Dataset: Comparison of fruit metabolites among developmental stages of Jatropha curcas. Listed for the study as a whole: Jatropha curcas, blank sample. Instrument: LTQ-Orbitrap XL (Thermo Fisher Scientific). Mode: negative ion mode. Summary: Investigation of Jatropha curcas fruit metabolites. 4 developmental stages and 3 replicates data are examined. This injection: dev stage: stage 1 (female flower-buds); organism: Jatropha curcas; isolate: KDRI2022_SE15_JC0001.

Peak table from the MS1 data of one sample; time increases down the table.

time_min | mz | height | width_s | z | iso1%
21.22 | 1262.129 | 1.7e5 | 7 | 2 | 93
21.22 | 1334.605 | 1.6e5 | 15 | 2 | 88
21.22 | 475.529 | 1.5e5 | 26 | - | -
21.25 | 475.027 | 5.3e5 | 28 | - | -
21.25 | 1352.114 | 4.0e5 | 14 | 2 | 125
21.25 | 468.043 | 3.2e5 | 10 | 2 | 54
21.25 | 1435.603 | 1.4e5 | 23 | - | -
21.27 | 937.094 | 5.9e5 | 7 | 1 | 46
21.27 | 501.018 | 2.1e5 | 30 | 2 | 50
21.27 | 967.025 | 2.1e5 | 17 | - | -
21.27 | 544.251 | 1.8e5 | 12 | - | -
21.30 | 1433.094 | 9.2e5 | 19 | 2 | 145
21.30 | 958.063 | 8.7e5 | 26 | 2 | 92
21.30 | 1424.088 | 6.2e5 | 19 | 2 | 135
21.30 | 1442.099 | 4.0e5 | 21 | 2 | 126
21.30 | 1187.036 | 1.4e5 | 23 | 1 | 81
21.33 | 1003.044 | 4.8e5 | 32 | 1 | 49
21.33 | 1111.110 | 3.7e5 | 12 | 1 | 58
21.33 | 1316.176 | 2.8e5 | 34 | 1 | 60
21.33 | 555.051 | 2.3e5 | 12 | 2 | 65
21.33 | 617.113 | 2.0e5 | 10 | - | -
21.33 | 479.249 | 1.6e5 | 16 | - | -
21.33 | 1397.070 | 1.4e5 | 32 | - | -
21.36 | 949.559 | 5.3e5 | 24 | 1 | 28
21.36 | 1415.084 | 4.1e5 | 14 | 2 | 101
21.36 | 649.103 | 2.7e5 | 16 | 1 | 34
21.36 | 1406.077 | 1.5e5 | 21 | - | -
21.39 | 925.094 | 5.8e5 | 16 | 1 | 45
21.39 | 355.212 | 1.8e5 | 9 | - | -
21.39 | 967.109 | 1.5e5 | 32 | 1 | 33
21.42 | 1212.123 | 1.1e6 | 9 | 2 | 107
21.42 | 511.108 | 9.1e5 | 11 | 1 | 25
21.42 | 979.213 | 8.1e5 | 7 | 1 | 43
21.42 | 838.212 | 6.6e5 | 9 | 1 | 39
21.42 | 525.079 | 6.0e5 | 9 | 1 | 23
21.42 | 250.072 | 3.7e5 | 11 | - | -
21.42 | 1203.118 | 3.4e5 | 9 | 2 | 120
21.42 | 1457.180 | 3.2e5 | 7 | 1 | 83
21.42 | 955.213 | 2.8e5 | 7 | 1 | 39
21.42 | 973.140 | 2.8e5 | 7 | 2 | 110
21.42 | 457.171 | 2.1e5 | 7 | - | -
21.42 | 481.098 | 1.4e5 | 12 | - | -
21.45 | 709.072 | 5.0e5 | 9 | 1 | 27
21.45 | 967.037 | 3.9e5 | 12 | 1 | 19
21.45 | 609.145 | 2.9e5 | 9 | 1 | 22
21.45 | 381.131 | 1.7e5 | 11 | - | -
21.48 | 1311.130 | 3.7e5 | 9 | 2 | 113
21.48 | 1101.067 | 3.1e5 | 9 | 1 | 52
21.48 | 153.019 | 3.1e5 | 15 | - | -
21.51 | 1066.076 | 1.0e6 | 13 | 2 | 89
21.51 | 1057.070 | 3.9e5 | 13 | 2 | 82
21.51 | 1048.063 | 2.1e5 | 11 | 2 | 91
21.51 | 539.248 | 1.9e5 | 9 | - | -
21.54 | 755.202 | 1.0e6 | 10 | 1 | 36
21.54 | 319.045 | 8.4e5 | 11 | 1 | 16
21.54 | 801.208 | 7.1e5 | 8 | 1 | 25
21.54 | 564.027 | 5.0e5 | 13 | 2 | 68
21.54 | 1129.060 | 4.6e5 | 13 | 1 | 62
21.54 | 1147.073 | 4.6e5 | 15 | 1 | 58
21.54 | 1165.585 | 4.3e5 | 11 | 1 | 39
21.54 | 243.123 | 3.9e5 | 10 | - | -
21.54 | 1201.060 | 3.2e5 | 15 | 1 | 64
21.54 | 365.051 | 3.1e5 | 8 | - | -
21.54 | 433.113 | 2.8e5 | 27 | 1 | 24
21.57 | 573.033 | 4.8e5 | 19 | 2 | 48
21.57 | 981.083 | 3.2e5 | 17 | 1 | 43
21.57 | 417.082 | 2.0e5 | 10 | - | -
21.57 | 551.038 | 1.9e5 | 22 | 2 | 51
21.57 | 333.025 | 1.8e5 | 10 | - | -
21.57 | 600.026 | 1.6e5 | 17 | 2 | 67
21.61 | 509.223 | 1.0e6 | 10 | 1 | 23
21.61 | 441.082 | 4.6e5 | 10 | 1 | 27
21.61 | 869.346 | 1.9e5 | 8 | - | -
21.61 | 1128.091 | 1.6e5 | 13 | - | -
21.61 | 463.218 | 1.4e5 | 10 | - | -
21.64 | 476.040 | 1.1e6 | 10 | 2 | 38
21.64 | 319.093 | 2.1e5 | 11 | - | -
21.67 | 377.181 | 5.8e5 | 9 | 1 | 18
21.67 | 901.239 | 5.3e5 | 9 | 1 | 45
21.67 | 855.233 | 1.5e5 | 9 | 1 | 70
21.67 | 747.176 | 1.5e5 | 7 | - | -
21.67 | 692.093 | 1.4e5 | 15 | 2 | 73
21.70 | 839.335 | 1.1e6 | 9 | 1 | 41
21.70 | 391.160 | 8.1e5 | 13 | 1 | 16
21.70 | 568.071 | 5.4e5 | 20 | 1 | 24
21.70 | 221.045 | 2.2e5 | 9 | - | -
21.70 | 1178.428 | 2.1e5 | 19 | 1 | 51
21.70 | 1035.075 | 2.0e5 | 15 | 2 | 82
21.70 | 923.078 | 1.9e5 | 13 | - | -
21.70 | 793.329 | 1.6e5 | 9 | - | -
21.70 | 175.025 | 1.5e5 | 35 | - | -
21.70 | 1128.593 | 1.5e5 | 17 | - | -
21.73 | 394.107 | 5.6e5 | 23 | 1 | 21
21.73 | 225.113 | 4.9e5 | 14 | - | -
21.73 | 697.211 | 4.6e5 | 22 | 1 | 32
21.73 | 511.108 | 3.8e5 | 11 | - | -
21.73 | 951.075 | 3.5e5 | 19 | 1 | 46
21.73 | 413.157 | 2.5e5 | 13 | - | -
21.73 | 1255.095 | 2.5e5 | 17 | 1 | 63
21.73 | 627.043 | 2.1e5 | 14 | 2 | 47
21.76 | 207.060 | 7.0e5 | 23 | 1 | 11
21.76 | 649.103 | 3.6e5 | 12 | 1 | 27
21.76 | 1145.685 | 3.4e5 | 25 | 1 | 64
21.76 | 440.928 | 2.4e5 | 20 | 1 | 20
21.76 | 653.171 | 2.2e5 | 10 | - | -
21.76 | 438.931 | 1.6e5 | 22 | - | -
21.76 | 462.043 | 1.5e5 | 22 | - | -
21.76 | 645.053 | 1.4e5 | 7 | - | -
21.79 | 641.113 | 1.2e6 | 8 | 1 | 30
21.79 | 567.171 | 4.0e5 | 7 | 1 | 28
21.79 | 1147.370 | 2.2e5 | 9 | 1 | 59
21.79 | 297.111 | 1.5e5 | 7 | - | -
21.79 | 948.212 | 1.5e5 | 10 | - | -
21.82 | 243.123 | 5.9e5 | 8 | - | -
21.82 | 566.043 | 4.0e5 | 10 | 2 | 42
21.82 | 171.066 | 3.5e5 | 14 | - | -
21.82 | 635.079 | 2.2e5 | 8 | 1 | 26
21.82 | 831.125 | 1.5e5 | 10 | - | -
21.85 | 1187.308 | 9.0e5 | 6 | 1 | 50
21.85 | 519.113 | 7.8e5 | 8 | 1 | 29
21.85 | 629.127 | 5.7e5 | 8 | 1 | 35
21.85 | 942.259 | 5.3e5 | 8 | 1 | 56
21.85 | 813.119 | 3.0e5 | 8 | 1 | 43
21.85 | 565.119 | 2.7e5 | 10 | - | -
21.85 | 544.048 | 2.6e5 | 10 | 2 | 42
21.85 | 903.330 | 2.3e5 | 6 | - | -
21.85 | 833.250 | 2.2e5 | 6 | - | -
21.87 | 1017.207 | 6.8e5 | 8 | 1 | 61
21.87 | 477.139 | 3.5e5 | 11 | 1 | 28
21.87 | 683.255 | 2.4e5 | 8 | - | -
21.87 | 1181.297 | 2.3e5 | 8 | 1 | 53
21.87 | 766.130 | 1.9e5 | 8 | 2 | 68
21.87 | 603.098 | 1.5e5 | 10 | - | -
21.90 | 671.197 | 8.3e5 | 6 | 1 | 32
21.90 | 405.176 | 4.0e5 | 9 | 1 | 19
21.90 | 453.197 | 3.1e5 | 11 | - | -
21.90 | 603.205 | 2.0e5 | 9 | - | -
21.90 | 951.218 | 1.7e5 | 6 | - | -
21.90 | 1031.208 | 1.6e5 | 9 | 1 | 51
21.90 | 521.202 | 1.5e5 | 8 | - | -
21.92 | 1019.245 | 9.8e5 | 8 | 1 | 50
21.92 | 531.244 | 8.4e5 | 11 | 1 | 28
21.92 | 651.067 | 7.9e5 | 14 | 1 | 26
21.92 | 467.074 | 7.8e5 | 14 | 1 | 20
21.92 | 477.103 | 7.6e5 | 13 | 1 | 22
21.92 | 190.051 | 5.1e5 | 11 | - | -
21.92 | 999.333 | 4.9e5 | 6 | 1 | 55
21.92 | 953.307 | 4.0e5 | 6 | 1 | 54
21.92 | 622.156 | 3.8e5 | 8 | - | -
21.92 | 1212.312 | 3.8e5 | 11 | 1 | 60
21.92 | 501.269 | 3.5e5 | 9 | 1 | 26
21.92 | 431.112 | 2.1e5 | 11 | - | -
21.95 | 617.150 | 8.1e5 | 11 | 1 | 30
21.95 | 899.179 | 6.8e5 | 9 | 1 | 43
21.95 | 1295.307 | 6.5e5 | 6 | 1 | 86
21.95 | 1333.260 | 6.0e5 | 5 | 2 | 130
21.95 | 963.349 | 3.7e5 | 8 | 1 | 70
21.95 | 1295.809 | 2.5e5 | 6 | 2 | 226
21.95 | 431.087 | 1.8e5 | 11 | - | -
21.95 | 895.323 | 1.8e5 | 9 | 1 | 61
21.95 | 1049.256 | 1.6e5 | 8 | - | -
21.95 | 873.320 | 1.5e5 | 11 | 1 | 67
21.98 | 1371.214 | 9.7e5 | 8 | 1 | 95
21.98 | 1371.715 | 4.4e5 | 6 | 2 | 211
22.00 | 1155.161 | 6.3e5 | 8 | 2 | 133
22.00 | 939.611 | 5.3e5 | 6 | 1 | 26
22.00 | 823.265 | 3.9e5 | 8 | 1 | 36
22.00 | 1162.151 | 2.9e5 | 8 | 2 | 123
22.00 | 487.039 | 2.4e5 | 11 | 2 | 56
22.03 | 391.160 | 1.0e6 | 8 | 1 | 16
22.03 | 692.093 | 7.6e5 | 8 | 2 | 72
22.03 | 169.014 | 7.5e5 | 11 | 1 | 6
22.03 | 1385.193 | 3.9e5 | 13 | 1 | 96
22.03 | 946.099 | 2.8e5 | 6 | - | -
22.03 | 643.605 | 2.7e5 | 9 | 2 | 57
22.03 | 946.601 | 1.6e5 | 6 | - | -
22.03 | 769.088 | 1.5e5 | 8 | 1 | 31
22.06 | 935.078 | 1.1e6 | 11 | 1 | 47
22.06 | 509.223 | 8.1e5 | 16 | 1 | 20
22.06 | 1101.068 | 3.6e5 | 13 | 1 | 58
22.06 | 953.590 | 1.5e5 | 6 | - | -
22.06 | 453.038 | 1.4e5 | 6 | - | -
22.06 | 166.998 | 1.4e5 | 8 | - | -
22.06 | 550.030 | 1.4e5 | 13 | - | -
22.08 | 511.108 | 8.5e5 | 10 | 1 | 23
22.08 | 1169.140 | 3.0e5 | 8 | 2 | 83
22.08 | 989.065 | 2.7e5 | 10 | 1 | 40
22.08 | 1119.079 | 2.6e5 | 28 | 1 | 45
22.08 | 559.036 | 2.3e5 | 10 | - | -
22.08 | 458.030 | 2.3e5 | 9 | 2 | 52
22.08 | 943.213 | 1.7e5 | 11 | 1 | 50
22.11 | 908.146 | 5.2e5 | 16 | 2 | 97
22.11 | 1385.694 | 2.6e5 | 13 | 2 | 142
22.11 | 683.255 | 1.7e5 | 8 | - | -
22.11 | 569.223 | 1.5e5 | 8 | - | -
22.13 | 1124.198 | 6.2e5 | 12 | 2 | 94
22.13 | 449.108 | 5.6e5 | 8 | 1 | 19
22.13 | 431.083 | 2.1e5 | 13 | - | -
22.13 | 431.077 | 1.6e5 | 13 | - | -
22.16 | 1340.250 | 6.5e5 | 10 | 2 | 118
